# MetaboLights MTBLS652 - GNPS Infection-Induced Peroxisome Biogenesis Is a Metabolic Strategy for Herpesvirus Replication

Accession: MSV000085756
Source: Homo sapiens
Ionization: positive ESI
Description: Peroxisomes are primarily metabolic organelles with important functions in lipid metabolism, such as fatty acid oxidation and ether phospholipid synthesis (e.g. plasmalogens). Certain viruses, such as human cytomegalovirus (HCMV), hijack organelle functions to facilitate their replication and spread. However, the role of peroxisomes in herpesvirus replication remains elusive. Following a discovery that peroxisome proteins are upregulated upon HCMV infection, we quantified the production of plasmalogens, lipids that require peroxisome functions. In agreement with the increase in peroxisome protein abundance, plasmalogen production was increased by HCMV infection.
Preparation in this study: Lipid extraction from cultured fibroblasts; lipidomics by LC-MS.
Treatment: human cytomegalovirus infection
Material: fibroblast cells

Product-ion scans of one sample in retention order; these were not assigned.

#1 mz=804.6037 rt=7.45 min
M/Z | I
284.9167 | 3
397.1334 | 9
416.8651 | 6
453.7830 | 9
488.9095 | 15
517.1187 | 6
524.2102 | 10
531.5273 | 10
545.7962 | 6
547.9599 | 10
548.8768 | 8
562.1316 | 6
566.4167 | 6
570.9647 | 11
572.3757 | 8
610.0834 | 4
631.9772 | 10
644.7917 | 5
649.9537 | 6
672.2930 | 6
684.5000 | 4
689.8649 | 7
696.2827 | 8
699.6298 | 27
703.9167 | 3
711.9537 | 6
718.3334 | 4
735.8806 | 16
744.4652 | 31
757.6975 | 13
768.5927 | 11
770.8077 | 16
772.2522 | 17
786.0124 | 88
786.7789 | 100
787.3556 | 43

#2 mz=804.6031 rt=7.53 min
M/Z | I
284.9598 | 10
309.0833 | 7
313.0000 | 9
328.9585 | 31
415.0984 | 12
434.2851 | 18
490.6667 | 9
547.0421 | 8
548.1373 | 71
568.8334 | 5
573.8334 | 7
616.5391 | 11
619.5000 | 6
635.9485 | 16
645.3703 | 12
646.0834 | 5
658.7500 | 6
667.6687 | 17
682.2917 | 17
683.9521 | 13
692.3575 | 14
699.7893 | 11
714.0834 | 7
726.5398 | 8
727.1314 | 12
735.7978 | 19
742.9664 | 14
755.2033 | 19
758.0285 | 51
760.1317 | 11
769.7924 | 9
770.4962 | 44
772.3541 | 33
774.6208 | 9
786.5457 | 100
787.2465 | 76

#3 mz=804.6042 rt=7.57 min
M/Z | I
240.9167 | 2
321.7138 | 3
405.2148 | 3
414.3683 | 3
414.9648 | 3
440.7904 | 3
452.1117 | 6
481.0514 | 3
488.8387 | 8
532.8823 | 3
548.1810 | 9
568.6262 | 5
591.1940 | 4
618.2500 | 2
624.9536 | 4
640.1996 | 4
649.5834 | 2
669.7330 | 5
681.8690 | 4
682.8894 | 4
683.7118 | 4
706.0249 | 5
707.1273 | 3
711.9147 | 5
714.9502 | 3
719.1223 | 4
741.1639 | 8
757.0520 | 4
758.0120 | 26
760.2104 | 4
770.7501 | 4
785.3238 | 3
786.2704 | 46
787.1850 | 100

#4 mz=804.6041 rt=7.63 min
M/Z | I
264.8759 | 4
284.8333 | 2
308.9969 | 4
328.9211 | 6
355.2022 | 3
415.0335 | 7
429.0391 | 5
463.1305 | 5
488.7100 | 16
506.0285 | 4
518.4634 | 5
541.8635 | 4
548.1727 | 10
562.3850 | 3
609.9514 | 5
621.2162 | 5
622.9903 | 8
655.5457 | 3
683.1976 | 6
706.1711 | 7
717.9506 | 3
723.9133 | 9
725.8675 | 4
728.2889 | 5
736.4731 | 4
740.2780 | 5
746.1667 | 3
761.5498 | 4
767.7159 | 3
769.2500 | 3
770.3768 | 4
773.1959 | 4
778.0464 | 4
785.7582 | 12
786.6168 | 100
787.1793 | 23

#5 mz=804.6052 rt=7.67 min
M/Z | I
264.9167 | 3
308.7831 | 3
341.1251 | 3
405.3333 | 3
407.0024 | 7
424.6667 | 3
429.0385 | 4
485.6667 | 3
527.3670 | 6
542.5833 | 2
544.1370 | 6
547.8663 | 7
565.2500 | 2
566.7995 | 4
568.5000 | 3
603.0000 | 3
614.8743 | 5
616.0469 | 3
627.0834 | 2
636.9540 | 8
659.2041 | 4
681.9492 | 4
682.4623 | 4
683.1667 | 3
698.5834 | 2
704.3824 | 4
754.7500 | 3
756.7495 | 8
757.7695 | 13
760.4568 | 3
770.7012 | 7
772.8678 | 5
785.5000 | 2
786.2508 | 46
786.9830 | 100
792.3615 | 6

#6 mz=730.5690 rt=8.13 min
M/Z | I
298.9648 | 6
311.3729 | 5
342.8333 | 2
353.1184 | 8
384.8333 | 3
434.2500 | 3
445.0000 | 3
463.8694 | 11
484.2842 | 5
508.7867 | 5
519.6285 | 5
538.4521 | 5
545.1667 | 3
563.0283 | 9
564.0439 | 8
580.0567 | 7
581.4167 | 3
584.2169 | 13
599.5495 | 9
609.7077 | 5
613.3334 | 2
616.3334 | 3
623.8334 | 4
632.2995 | 6
652.7500 | 3
661.5834 | 3
669.1323 | 33
671.0303 | 7
673.5000 | 2
683.6259 | 8
687.1667 | 3
694.0000 | 3
710.0432 | 9
712.2772 | 17
712.7925 | 100
713.4210 | 67

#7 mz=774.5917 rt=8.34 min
M/Z | I
265.8772 | 8
282.0833 | 5
297.9717 | 10
303.2032 | 8
352.7500 | 5
368.8652 | 15
385.4167 | 5
386.0833 | 7
392.7054 | 11
399.9167 | 5
429.0409 | 8
506.6667 | 5
529.9510 | 10
534.5817 | 19
545.3334 | 5
550.8641 | 9
554.1667 | 5
558.6956 | 10
579.1124 | 11
601.0387 | 8
607.5834 | 6
633.1343 | 16
643.0651 | 22
643.6266 | 13
657.8720 | 8
659.6310 | 12
691.3753 | 7
692.7071 | 19
725.2025 | 23
727.8065 | 24
730.3161 | 12
732.8023 | 13
736.1244 | 10
738.4144 | 23
756.2885 | 17
757.0471 | 100

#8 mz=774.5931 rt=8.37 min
M/Z | I
228.0000 | 4
265.0489 | 7
268.8867 | 7
370.9889 | 10
444.9565 | 9
478.1098 | 8
485.4167 | 4
504.1208 | 7
512.8725 | 17
516.2821 | 7
546.8262 | 11
569.8334 | 3
583.8334 | 4
592.5000 | 3
599.7500 | 5
625.0272 | 7
626.9221 | 11
635.8833 | 7
652.9634 | 7
660.2882 | 5
668.9167 | 3
676.0834 | 3
676.7889 | 5
710.9503 | 13
715.7926 | 9
724.4756 | 10
727.9385 | 28
728.5834 | 3
733.2921 | 6
742.0708 | 16
742.6667 | 3
753.8914 | 14
755.3712 | 6
756.3151 | 41
756.8213 | 100
757.3334 | 6

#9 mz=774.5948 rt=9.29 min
M/Z | I
233.9167 | 5
295.0000 | 7
342.9981 | 15
369.7760 | 33
371.1667 | 7
389.0371 | 13
392.8045 | 14
395.2102 | 13
428.8333 | 7
458.8333 | 6
523.8649 | 13
540.1156 | 22
547.0500 | 22
562.9503 | 22
570.2500 | 9
607.2786 | 14
616.2862 | 12
624.4680 | 14
630.2500 | 8
636.9167 | 5
660.1664 | 20
690.1205 | 17
691.0834 | 6
702.4747 | 14
708.6334 | 15
724.0834 | 7
725.4535 | 26
727.0000 | 7
727.9670 | 72
730.9167 | 6
738.5153 | 25
742.9167 | 6
749.0353 | 16
756.5391 | 34
757.1291 | 100
760.3782 | 11

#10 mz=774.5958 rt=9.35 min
M/Z | I
223.1667 | 4
255.0833 | 4
261.0306 | 12
266.8333 | 3
308.9167 | 4
370.9126 | 27
417.0833 | 5
428.9253 | 15
473.3721 | 12
502.5833 | 4
512.0338 | 7
518.9167 | 4
521.5391 | 7
533.9167 | 4
536.1667 | 5
580.9167 | 3
584.8701 | 15
589.4241 | 15
591.2500 | 4
614.2500 | 3
621.9653 | 9
632.9167 | 4
661.6667 | 3
693.2500 | 3
710.8334 | 3
716.4652 | 6
727.5000 | 5
728.1519 | 28
728.8740 | 7
730.4167 | 4
734.4167 | 3
737.8986 | 35
739.1451 | 12
742.1196 | 7
756.2626 | 77
757.2090 | 100

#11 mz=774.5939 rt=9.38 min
M/Z | I
220.9466 | 5
250.9167 | 2
281.0833 | 2
319.2090 | 4
342.6964 | 6
353.3333 | 2
428.7089 | 6
437.8333 | 3
442.9615 | 4
444.8607 | 5
498.0226 | 10
503.4167 | 2
515.1667 | 2
547.4167 | 3
569.8334 | 2
575.6096 | 6
588.4167 | 3
612.8334 | 3
615.5421 | 4
632.8782 | 4
637.7500 | 3
652.7500 | 3
705.7181 | 8
720.1667 | 2
728.0043 | 18
732.0460 | 6
738.2682 | 10
741.9167 | 2
756.1486 | 24
757.0446 | 100
757.5548 | 21

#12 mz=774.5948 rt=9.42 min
M/Z | I
220.9167 | 2
281.0833 | 2
326.7500 | 3
342.2500 | 2
352.1255 | 7
353.0378 | 4
369.0000 | 2
370.8458 | 12
372.9167 | 3
488.2500 | 2
493.1616 | 10
507.9543 | 7
533.7500 | 3
547.1393 | 6
586.9167 | 2
589.1667 | 2
597.4521 | 4
615.4167 | 3
625.3334 | 2
646.2001 | 5
656.7404 | 4
668.1512 | 16
675.8318 | 7
676.5408 | 4
706.5388 | 6
710.8075 | 6
716.0491 | 4
720.4529 | 5
728.2923 | 11
737.7601 | 6
741.9603 | 18
744.8864 | 8
746.4167 | 3
755.6483 | 21
757.0106 | 100
757.8705 | 8

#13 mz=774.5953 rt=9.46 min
M/Z | I
237.1667 | 3
295.0220 | 13
310.9479 | 4
341.0358 | 4
342.8746 | 3
355.0497 | 6
393.0833 | 3
397.0061 | 9
462.0178 | 4
481.1667 | 3
546.7050 | 6
568.0000 | 2
580.6647 | 5
589.0474 | 4
602.3871 | 5
626.9082 | 11
629.6472 | 7
633.4078 | 9
644.2500 | 2
705.1988 | 6
715.5395 | 4
720.4167 | 3
727.7919 | 17
728.3782 | 4
729.5678 | 7
742.5056 | 8
751.5482 | 4
756.1532 | 39
757.0237 | 100

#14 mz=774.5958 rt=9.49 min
M/Z | I
281.0320 | 6
308.8618 | 8
342.9525 | 19
370.6927 | 10
371.8729 | 4
383.2934 | 4
396.8606 | 5
411.1667 | 2
414.8720 | 4
420.9581 | 4
435.9167 | 2
455.0833 | 3
485.1995 | 4
487.7500 | 3
502.2500 | 3
516.1307 | 6
518.8772 | 6
537.2868 | 4
585.9474 | 4
600.1667 | 2
606.8743 | 4
627.8848 | 7
637.6167 | 4
678.9567 | 5
689.1133 | 7
692.2500 | 3
711.0157 | 31
712.7500 | 4
713.2861 | 6
715.9167 | 3
727.5320 | 11
728.0954 | 7
743.2500 | 3
755.1947 | 10
756.3382 | 34
757.0906 | 100

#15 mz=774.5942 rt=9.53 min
M/Z | I
223.0833 | 3
309.0359 | 6
326.9167 | 2
341.1667 | 2
343.1289 | 7
386.6983 | 6
410.2500 | 4
415.8794 | 5
425.1949 | 7
428.8333 | 3
442.1359 | 8
474.3846 | 8
516.3630 | 8
518.7596 | 6
523.2108 | 5
546.5000 | 3
569.0432 | 6
610.1346 | 6
614.9521 | 7
629.9609 | 10
633.4070 | 14
669.3245 | 13
674.8824 | 8
688.3795 | 4
693.0834 | 3
703.0000 | 3
715.3281 | 10
720.3834 | 7
728.2436 | 5
735.7939 | 4
738.2096 | 10
742.1478 | 21
746.6957 | 8
755.6667 | 4
756.4874 | 36
757.1658 | 100

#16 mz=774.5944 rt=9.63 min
M/Z | I
267.2144 | 3
309.0479 | 4
341.1240 | 2
370.7027 | 3
411.1368 | 3
444.7029 | 14
524.9581 | 6
578.2880 | 3
622.2740 | 4
652.7164 | 3
669.2908 | 3
675.7169 | 3
699.7889 | 2
705.5336 | 3
711.5406 | 4
713.2200 | 4
715.8727 | 4
724.1201 | 4
727.8696 | 4
728.5000 | 2
730.5402 | 2
731.1323 | 4
731.8839 | 3
743.2426 | 6
753.8091 | 4
755.0451 | 3
755.7646 | 3
756.3069 | 18
757.1356 | 100
765.6169 | 4

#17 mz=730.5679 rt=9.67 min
M/Z | I
220.8999 | 3
342.8990 | 6
429.0294 | 3
484.8879 | 3
492.2891 | 2
503.1006 | 7
514.8893 | 3
528.2910 | 2
568.3149 | 3
583.8028 | 6
589.3215 | 4
599.3717 | 6
628.9574 | 2
644.5390 | 4
647.3638 | 3
649.5814 | 3
651.4209 | 4
670.3535 | 5
683.7365 | 4
693.9894 | 6
709.9292 | 3
711.9727 | 13
712.9498 | 100
713.5020 | 22

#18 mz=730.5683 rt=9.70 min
M/Z | I
221.0833 | 5
278.0302 | 8
280.9588 | 9
299.0415 | 7
328.1213 | 7
341.8333 | 5
343.2835 | 8
371.2007 | 8
435.0327 | 9
444.7014 | 6
445.7860 | 8
475.0418 | 10
485.1961 | 7
498.9577 | 7
545.1667 | 6
562.4453 | 9
567.7876 | 7
577.8836 | 9
581.3584 | 13
593.8844 | 7
603.2762 | 13
633.4518 | 14
655.6667 | 5
684.0990 | 50
694.5493 | 11
696.5834 | 5
697.1102 | 15
698.4619 | 16
699.3356 | 14
703.0321 | 10
709.3835 | 8
709.8860 | 28
712.1606 | 92
712.7368 | 76
713.2482 | 100
725.8265 | 13

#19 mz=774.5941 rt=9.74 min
M/Z | I
236.8714 | 10
299.0000 | 3
354.9796 | 8
374.8611 | 8
389.9445 | 8
396.7050 | 6
445.3807 | 6
518.0409 | 4
519.2017 | 8
533.7500 | 4
535.6196 | 7
538.7500 | 3
546.8334 | 3
568.4167 | 5
569.1079 | 7
575.3761 | 5
576.7045 | 6
599.9932 | 13
615.0278 | 8
632.9167 | 5
637.9453 | 28
642.9402 | 8
661.5568 | 8
669.2855 | 7
699.8334 | 3
711.2540 | 11
712.8334 | 3
714.5834 | 3
727.9971 | 17
730.1516 | 8
730.6667 | 3
737.2466 | 12
738.0834 | 3
756.1460 | 31
757.0441 | 100
765.1629 | 16

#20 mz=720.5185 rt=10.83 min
M/Z | I
320.0409 | 7
369.1667 | 4
437.0833 | 4
447.2500 | 4
474.7500 | 6
480.0000 | 4
525.7107 | 11
547.1250 | 8
551.7987 | 8
557.6226 | 7
562.0459 | 16
567.4167 | 5
568.2988 | 9
573.9498 | 8
583.9412 | 14
585.2496 | 12
596.4643 | 11
598.7586 | 76
603.2808 | 12
609.9887 | 15
620.7513 | 17
636.0834 | 4
638.6295 | 9
639.4167 | 5
640.5000 | 5
651.8632 | 19
660.7930 | 11
673.6970 | 45
677.9888 | 26
678.8334 | 4
683.9789 | 16
687.9167 | 5
699.7159 | 11
702.1057 | 100
702.6953 | 11
712.1963 | 12

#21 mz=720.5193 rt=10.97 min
M/Z | I
256.1217 | 9
380.0386 | 10
392.0833 | 7
395.4474 | 9
437.0273 | 15
474.3333 | 5
483.5833 | 7
511.0833 | 7
522.5833 | 5
525.1541 | 23
561.7014 | 15
573.5396 | 9
583.9586 | 22
598.7681 | 69
599.5793 | 26
603.5392 | 15
610.3667 | 12
624.5760 | 29
631.1929 | 14
632.1258 | 8
644.8470 | 30
652.0653 | 15
654.5390 | 7
659.9277 | 17
670.1309 | 14
673.3758 | 8
673.9509 | 14
675.5292 | 17
677.1683 | 16
679.8707 | 11
683.9069 | 26
684.7938 | 7
688.3933 | 15
701.5804 | 15
702.1592 | 100
702.9619 | 41

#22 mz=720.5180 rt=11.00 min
M/Z | I
315.0419 | 8
326.1667 | 5
359.1543 | 15
413.9608 | 16
435.3333 | 7
483.0285 | 11
524.9503 | 9
534.0000 | 5
541.4167 | 6
545.0400 | 10
562.9852 | 23
564.2500 | 6
579.2855 | 10
596.4692 | 12
598.9158 | 100
620.6219 | 19
627.5834 | 5
630.7983 | 13
638.0526 | 16
639.1064 | 24
653.9167 | 5
655.9481 | 10
660.1266 | 10
663.2960 | 8
673.6791 | 64
674.5920 | 23
678.0361 | 37
678.8715 | 19
687.9167 | 5
692.4941 | 27
696.5000 | 6
700.2137 | 16
701.7397 | 38
702.4311 | 60
703.1667 | 4
711.2498 | 23

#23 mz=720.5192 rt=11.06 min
M/Z | I
331.2906 | 5
408.0437 | 5
453.5480 | 8
483.4978 | 14
491.2955 | 8
506.5427 | 8
546.7863 | 7
562.5834 | 4
563.2241 | 16
568.1157 | 19
570.4449 | 7
574.2903 | 10
579.9335 | 15
583.4460 | 17
584.0330 | 7
585.3334 | 4
590.3632 | 13
598.8422 | 58
599.6321 | 12
603.0435 | 7
608.5345 | 6
620.9612 | 6
621.7060 | 6
651.7198 | 14
657.1181 | 11
659.9570 | 5
661.0834 | 4
662.6210 | 8
673.6132 | 15
674.1955 | 7
685.3756 | 8
688.5457 | 8
696.0371 | 8
700.0389 | 13
701.8406 | 14
702.4073 | 100

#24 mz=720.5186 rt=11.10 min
M/Z | I
236.8333 | 4
331.2945 | 6
379.2216 | 10
431.7500 | 5
446.9515 | 9
523.2973 | 12
529.8037 | 11
542.2500 | 5
546.3200 | 12
547.8334 | 4
553.7173 | 8
561.4180 | 17
563.1145 | 8
568.0894 | 18
574.8891 | 19
575.7110 | 8
585.5834 | 5
598.8469 | 93
599.8785 | 23
605.7902 | 16
610.6667 | 5
621.1182 | 11
622.0834 | 4
636.2500 | 4
639.2883 | 7
652.2500 | 5
658.2003 | 11
661.2915 | 14
673.4795 | 30
674.0405 | 17
677.9172 | 47
683.6110 | 10
688.4697 | 9
702.1376 | 100
703.2499 | 22
718.5371 | 7

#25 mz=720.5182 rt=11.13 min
M/Z | I
344.1096 | 21
344.9561 | 10
373.2078 | 11
376.2899 | 7
403.1225 | 12
435.5356 | 9
465.7500 | 6
484.0424 | 12
546.1079 | 10
562.2137 | 30
562.9525 | 11
568.1667 | 4
578.3667 | 13
579.1169 | 10
584.0752 | 34
585.9576 | 7
598.9531 | 36
599.9592 | 10
600.9990 | 19
603.1078 | 11
624.7942 | 7
628.9167 | 4
642.7786 | 24
646.1904 | 11
670.9571 | 8
672.6402 | 10
674.2109 | 16
675.1881 | 14
676.2825 | 15
677.9261 | 20
683.6230 | 8
684.1376 | 13
687.5969 | 21
702.2023 | 100
702.9225 | 24
703.7088 | 15

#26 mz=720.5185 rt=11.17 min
M/Z | I
243.9668 | 12
316.0000 | 5
335.2500 | 4
360.4167 | 4
366.1667 | 4
435.4167 | 4
469.5000 | 5
488.2470 | 17
510.1210 | 8
532.9111 | 17
557.4167 | 4
562.1255 | 21
563.9167 | 4
568.1296 | 11
579.2023 | 10
581.5834 | 5
583.9603 | 23
598.2500 | 7
599.1169 | 40
600.0449 | 9
601.2839 | 12
606.2468 | 25
632.8334 | 4
649.0389 | 12
656.1667 | 4
657.1667 | 4
659.8792 | 12
673.7184 | 11
674.2766 | 11
677.1622 | 27
678.0706 | 13
688.1528 | 30
693.7044 | 12
702.0914 | 100
703.1650 | 18
711.6164 | 14

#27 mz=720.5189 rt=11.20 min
M/Z | I
338.1414 | 19
371.0833 | 7
402.9431 | 20
495.1127 | 20
507.1667 | 6
537.2834 | 18
538.0385 | 21
540.7203 | 17
545.0460 | 13
562.1442 | 32
566.7500 | 7
567.9965 | 36
568.6143 | 13
569.9659 | 13
571.3334 | 9
596.7855 | 12
598.8931 | 100
601.5000 | 6
624.0834 | 6
629.1904 | 19
630.8334 | 7
635.0365 | 21
635.8843 | 17
645.9167 | 7
652.0203 | 19
657.3494 | 27
670.4652 | 11
674.0127 | 25
675.2500 | 7
690.3663 | 15
701.6323 | 97
702.1931 | 92
702.7068 | 17
703.2645 | 33
708.0000 | 10
711.0000 | 8

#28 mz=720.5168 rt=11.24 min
M/Z | I
241.2500 | 4
255.0000 | 4
261.2072 | 7
361.1174 | 7
390.3640 | 9
423.1988 | 8
447.1222 | 7
448.7973 | 6
465.8121 | 12
479.4586 | 5
492.4507 | 10
520.1174 | 13
525.2883 | 17
553.8039 | 9
562.1702 | 23
569.8677 | 12
570.6167 | 13
574.3748 | 8
590.9595 | 5
599.0552 | 80
601.1573 | 13
614.0000 | 4
633.0580 | 21
636.1253 | 7
642.6206 | 7
673.2956 | 6
673.9260 | 41
674.8439 | 14
676.8926 | 9
684.5834 | 4
689.1227 | 6
695.7931 | 6
701.0487 | 9
702.1285 | 100
702.9731 | 31
704.0059 | 14

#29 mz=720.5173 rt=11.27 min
M/Z | I
267.9167 | 5
320.9259 | 6
344.7844 | 6
412.2500 | 4
432.1667 | 3
437.4540 | 7
446.0000 | 4
449.3675 | 7
454.2500 | 4
546.3334 | 3
558.4167 | 5
561.9167 | 4
563.0307 | 8
564.5344 | 8
568.2500 | 4
577.6558 | 20
598.9596 | 71
599.7107 | 7
600.2914 | 5
603.0421 | 6
605.9578 | 7
614.0834 | 3
631.7500 | 3
634.4167 | 5
635.5533 | 8
638.9638 | 7
652.4167 | 6
655.5834 | 5
657.2500 | 4
661.2249 | 10
674.0538 | 33
683.0515 | 8
683.9559 | 15
689.3334 | 4
702.0353 | 100
702.6225 | 17

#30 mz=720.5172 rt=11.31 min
M/Z | I
326.2977 | 10
370.7956 | 16
373.0518 | 13
381.0000 | 8
382.1326 | 12
447.2500 | 9
460.3639 | 15
461.2141 | 15
464.9613 | 12
473.3719 | 9
494.2180 | 14
501.5336 | 13
520.4542 | 10
541.1236 | 10
546.0496 | 16
548.0000 | 7
562.0260 | 59
584.1757 | 34
592.8793 | 11
598.5768 | 36
599.1024 | 84
607.8884 | 17
621.7996 | 13
641.8077 | 14
651.4655 | 15
657.0204 | 32
663.3755 | 21
675.2484 | 28
676.0000 | 9
678.1324 | 51
684.1667 | 7
690.5428 | 17
696.4255 | 21
701.8229 | 44
702.4040 | 100
703.0000 | 8

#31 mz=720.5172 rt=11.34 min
M/Z | I
322.7888 | 6
415.0833 | 3
451.0000 | 3
469.4167 | 3
470.2848 | 7
536.6803 | 7
543.1955 | 9
554.8334 | 5
561.9771 | 21
563.2500 | 3
566.0834 | 3
581.7500 | 4
589.7917 | 5
598.9850 | 22
599.7066 | 9
601.1869 | 22
606.1667 | 3
609.8334 | 3
661.0334 | 7
661.9167 | 3
663.1226 | 7
673.5833 | 13
674.1081 | 34
677.2500 | 5
677.9167 | 3
682.1403 | 9
684.4556 | 8
685.4167 | 3
687.7986 | 13
688.5834 | 3
689.2500 | 3
700.0403 | 9
702.2582 | 100
703.1667 | 3
703.9167 | 4
710.6757 | 14

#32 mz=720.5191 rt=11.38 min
M/Z | I
373.1667 | 3
446.9533 | 5
468.4167 | 3
476.1963 | 11
491.1167 | 7
494.0033 | 9
525.1227 | 5
548.1964 | 6
562.1978 | 8
563.2824 | 25
564.2137 | 5
568.7827 | 9
579.3809 | 6
585.2014 | 7
598.4561 | 20
598.9825 | 45
600.0010 | 13
609.0000 | 3
621.0247 | 7
625.0376 | 11
631.9975 | 9
646.0834 | 3
651.7367 | 11
656.3334 | 4
659.6667 | 3
660.2142 | 5
670.6714 | 14
672.7065 | 4
673.4613 | 5
674.0448 | 13
676.4615 | 4
677.8748 | 5
678.5333 | 8
683.8320 | 28
702.1613 | 100
703.0669 | 15

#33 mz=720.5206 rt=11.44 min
M/Z | I
267.1666 | 24
379.1595 | 22
381.9490 | 13
420.5000 | 9
433.1157 | 11
433.7101 | 17
452.1960 | 17
493.9594 | 9
503.2014 | 14
526.7926 | 11
537.2853 | 25
547.9540 | 15
584.1794 | 20
594.0360 | 9
597.7758 | 22
598.9725 | 100
614.2125 | 9
614.9509 | 13
626.7959 | 13
638.7897 | 18
644.2842 | 11
652.0516 | 11
652.9528 | 10
657.0484 | 10
661.4521 | 20
671.1982 | 15
674.1595 | 26
684.2087 | 44
687.9251 | 26
689.8007 | 21
698.8859 | 15
701.9540 | 76
702.4843 | 92
708.6355 | 15
710.2131 | 12
710.9521 | 19

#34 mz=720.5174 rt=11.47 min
M/Z | I
343.1667 | 4
403.7500 | 4
465.4161 | 11
480.0412 | 9
482.9585 | 7
493.7755 | 9
497.4167 | 4
536.1255 | 7
547.0834 | 5
562.1667 | 4
562.9167 | 3
564.0704 | 11
567.7181 | 12
572.9554 | 6
578.4014 | 29
578.9093 | 15
583.9539 | 6
599.0174 | 85
610.2943 | 8
621.0570 | 21
624.1199 | 7
635.1207 | 7
638.7795 | 17
651.6003 | 23
652.3007 | 7
657.3641 | 8
660.0121 | 17
674.1318 | 6
674.8025 | 8
675.3722 | 14
677.3537 | 24
678.2023 | 23
684.4119 | 9
702.3578 | 100
703.0146 | 26
707.7004 | 7

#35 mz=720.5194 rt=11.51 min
M/Z | I
205.0000 | 6
342.9606 | 11
350.9449 | 12
375.4167 | 6
415.0435 | 13
476.1248 | 33
494.2321 | 38
536.4476 | 12
545.7927 | 8
548.9637 | 13
557.9537 | 9
568.0000 | 6
584.2052 | 19
585.1260 | 14
598.3334 | 6
599.0472 | 87
605.5834 | 6
610.3813 | 22
611.7828 | 16
621.3259 | 9
637.8798 | 9
639.5834 | 6
652.0834 | 7
657.6438 | 16
670.0510 | 12
670.8853 | 20
673.6948 | 22
674.5000 | 6
677.8079 | 78
682.6298 | 20
683.7903 | 15
684.9167 | 6
699.7908 | 13
701.7839 | 18
702.3195 | 100
702.9656 | 55

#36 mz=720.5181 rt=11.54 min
M/Z | I
313.0479 | 5
329.0833 | 3
371.0000 | 2
448.0833 | 3
476.2736 | 17
493.8054 | 6
546.4559 | 8
561.0511 | 8
562.1277 | 5
563.5000 | 3
565.9167 | 3
578.0469 | 4
584.0021 | 11
590.1242 | 4
598.9807 | 66
600.2656 | 6
608.5834 | 3
610.0000 | 4
610.5293 | 12
613.2792 | 6
620.7208 | 6
621.4167 | 3
635.0000 | 2
644.1264 | 13
652.0000 | 3
656.0834 | 3
659.8708 | 5
661.5834 | 3
662.6971 | 10
673.6708 | 4
674.1736 | 13
677.9178 | 9
684.5400 | 6
702.1602 | 100
703.2222 | 24
710.8757 | 6

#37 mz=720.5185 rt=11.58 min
M/Z | I
252.1122 | 13
256.9167 | 7
285.0833 | 7
359.3780 | 16
369.3333 | 6
448.7500 | 5
475.0286 | 17
476.2252 | 29
494.1962 | 46
496.0000 | 6
561.8754 | 18
564.0834 | 5
566.7500 | 5
568.3334 | 8
571.0834 | 8
587.0000 | 7
587.6278 | 14
590.5834 | 9
591.7084 | 19
592.2921 | 22
594.3334 | 5
595.9554 | 11
597.8066 | 14
598.4841 | 30
598.9861 | 42
606.9167 | 6
617.9167 | 7
644.3334 | 6
651.7031 | 14
662.1215 | 34
673.9926 | 100
678.0114 | 58
684.2913 | 15
702.0832 | 92
702.7570 | 71
711.2126 | 11

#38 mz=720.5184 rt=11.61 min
M/Z | I
257.1134 | 9
298.0514 | 9
316.8650 | 15
476.2091 | 25
494.5354 | 8
516.7567 | 18
522.7500 | 5
525.0270 | 9
526.5453 | 11
561.5554 | 27
563.2751 | 7
568.3635 | 8
573.6263 | 10
582.2860 | 9
584.4222 | 22
585.0321 | 13
590.5834 | 4
598.7861 | 16
607.1169 | 7
611.0031 | 17
617.3334 | 4
633.3334 | 4
647.4207 | 18
652.0485 | 11
660.4688 | 11
672.0834 | 5
673.2883 | 11
674.3755 | 6
677.9629 | 8
683.4963 | 23
688.1667 | 6
692.7803 | 21
697.5411 | 11
701.6667 | 4
702.2359 | 100
710.8623 | 19

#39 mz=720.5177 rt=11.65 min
M/Z | I
311.0294 | 14
313.9478 | 10
329.9167 | 5
330.9839 | 21
355.9582 | 16
414.5000 | 5
437.7815 | 17
445.5476 | 8
476.0231 | 22
491.4492 | 9
494.1498 | 19
503.8896 | 13
522.3333 | 5
546.8843 | 13
568.2500 | 5
579.1948 | 12
581.9514 | 9
590.1160 | 20
597.2910 | 7
599.1900 | 35
600.0309 | 9
646.8759 | 10
657.0834 | 5
660.1216 | 18
660.7907 | 21
674.0636 | 19
674.8768 | 8
675.9167 | 6
677.2933 | 15
677.9908 | 26
678.9167 | 5
683.7500 | 6
702.1437 | 100
702.7693 | 19
703.7906 | 10
710.8399 | 20

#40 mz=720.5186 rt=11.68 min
M/Z | I
260.7113 | 5
275.2883 | 4
283.1295 | 5
351.9606 | 6
432.9505 | 4
438.1157 | 4
448.3673 | 4
451.3035 | 5
476.0995 | 27
494.2687 | 15
506.2884 | 5
524.1174 | 4
538.0533 | 6
546.3152 | 9
567.7055 | 9
575.6270 | 4
579.2841 | 6
581.8723 | 4
585.1208 | 6
589.7213 | 11
598.9280 | 22
599.7826 | 4
620.6306 | 4
631.3511 | 10
638.5490 | 4
642.5262 | 7
657.7478 | 11
660.0521 | 19
667.4156 | 10
670.9580 | 4
674.0337 | 22
675.1256 | 5
677.0834 | 3
678.0738 | 10
702.1111 | 100
702.7853 | 6
